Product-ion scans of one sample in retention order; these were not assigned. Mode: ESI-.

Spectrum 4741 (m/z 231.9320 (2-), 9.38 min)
productMz <- c(175.9416, 99.9249, 187.9417, 115.9198, 116.9277, 186.9340, 143.9514, 100.9326, 129.9355, 142.9437)
int <- c(100.0, 89.1, 62.7, 61.0, 50.1, 47.1, 41.8, 37.8, 32.9, 30.8)

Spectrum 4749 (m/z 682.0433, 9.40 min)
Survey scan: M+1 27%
productMz <- c(453.0340, 682.0427, 213.0141, 143.0110, 218.9997, 650.0540, 229.0094, 213.0343, 625.7855, 51.9636)
int <- c(100.0, 45.1, 40.6, 19.6, 17.2, 8.6, 6.0, 5.2, 4.4, 4.2)

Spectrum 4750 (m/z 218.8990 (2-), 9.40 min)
productMz <- c(174.9897, 160.8414, 199.0012, 178.9919, 198.9810, 190.9931, 170.9878, 201.8353, 60.9294, 202.8875)
int <- c(100.0, 79.7, 60.7, 57.3, 55.2, 43.2, 39.2, 28.4, 27.0, 22.6)

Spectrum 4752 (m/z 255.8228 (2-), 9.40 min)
productMz <- c(219.8456, 112.9847, 217.8496)
int <- c(100.0, 3.9, 2.1)

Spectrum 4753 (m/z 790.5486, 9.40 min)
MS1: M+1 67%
productMz <- c(255.2329, 281.2487, 277.2193, 253.2185, 78.9580, 301.2191, 329.2502, 60.9249, 701.3367, 257.2298)
int <- c(100.0, 81.2, 61.6, 40.4, 37.9, 35.8, 23.6, 18.2, 17.0, 15.4)

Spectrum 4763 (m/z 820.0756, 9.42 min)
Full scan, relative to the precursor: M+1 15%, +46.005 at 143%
productMz <- c(820.0711, 60.9264, 61.9872, 148.1090, 811.8679, 486.0501)
int <- c(100.0, 36.9, 30.9, 18.1, 17.3, 16.9)

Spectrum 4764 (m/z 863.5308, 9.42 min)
productMz <- c(213.0153, 60.9277, 701.8766, 301.7088, 60.9308, 858.3511, 110.0993, 438.4199)
int <- c(100.0, 85.6, 80.2, 80.1, 52.7, 45.2, 41.0, 39.3)

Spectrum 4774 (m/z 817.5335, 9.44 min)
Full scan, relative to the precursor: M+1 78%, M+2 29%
productMz <- c(61.9874, 279.2336, 60.9291, 280.2365, 277.2185, 701.9351, 281.2493, 278.2222, 740.0156, 175.7854)
int <- c(100.0, 48.9, 36.8, 32.6, 24.3, 21.4, 20.9, 15.2, 13.3, 12.4)

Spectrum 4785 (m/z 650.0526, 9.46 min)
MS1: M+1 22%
productMz <- c(650.0514, 215.1747, 213.0151, 435.0247, 301.7026, 436.0283, 367.0207, 241.8358, 351.9276)
int <- c(100.0, 49.6, 18.1, 8.5, 7.5, 6.9, 4.1, 3.1, 3.1)

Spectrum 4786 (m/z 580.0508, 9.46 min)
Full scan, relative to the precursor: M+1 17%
productMz <- c(580.0503, 215.0390, 367.0356, 560.0430, 559.0339, 60.9326, 491.0461, 283.3423, 116.9000, 156.1093)
int <- c(100.0, 11.6, 9.8, 2.0, 1.8, 1.8, 1.3, 0.9, 0.8, 0.8)

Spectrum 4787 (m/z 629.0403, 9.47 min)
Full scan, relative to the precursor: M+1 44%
productMz <- c(629.0397, 60.9301, 609.0327, 501.0171, 286.9894, 221.8445)
int <- c(100.0, 4.7, 2.7, 2.4, 2.1, 1.7)

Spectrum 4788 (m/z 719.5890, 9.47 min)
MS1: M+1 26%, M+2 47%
productMz <- c(215.7653, 301.7070, 372.3943, 626.8206, 255.2334, 104.0520, 91.9419, 216.8333)
int <- c(100.0, 16.2, 9.7, 9.7, 9.5, 8.7, 8.1, 7.7)

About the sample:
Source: Danio rerio
Acquired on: Thermo Q Exactive HF-X Orbitrap
Preparation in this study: Whole zebrafish (4 weeks) homogenized in MTBE/methanol/water; upper phase dried, reconstituted in IPA. Reversed-phase C18 UPLC, Q Exactive, positive/negative switching, data-dependent MS/MS; LipidSearch.
Study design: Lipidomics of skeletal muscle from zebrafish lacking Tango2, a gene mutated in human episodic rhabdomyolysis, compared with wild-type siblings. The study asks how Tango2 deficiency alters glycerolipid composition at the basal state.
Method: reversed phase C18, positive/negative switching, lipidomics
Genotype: tango2 mutant
Time: 4 weeks
Material: muscle
Data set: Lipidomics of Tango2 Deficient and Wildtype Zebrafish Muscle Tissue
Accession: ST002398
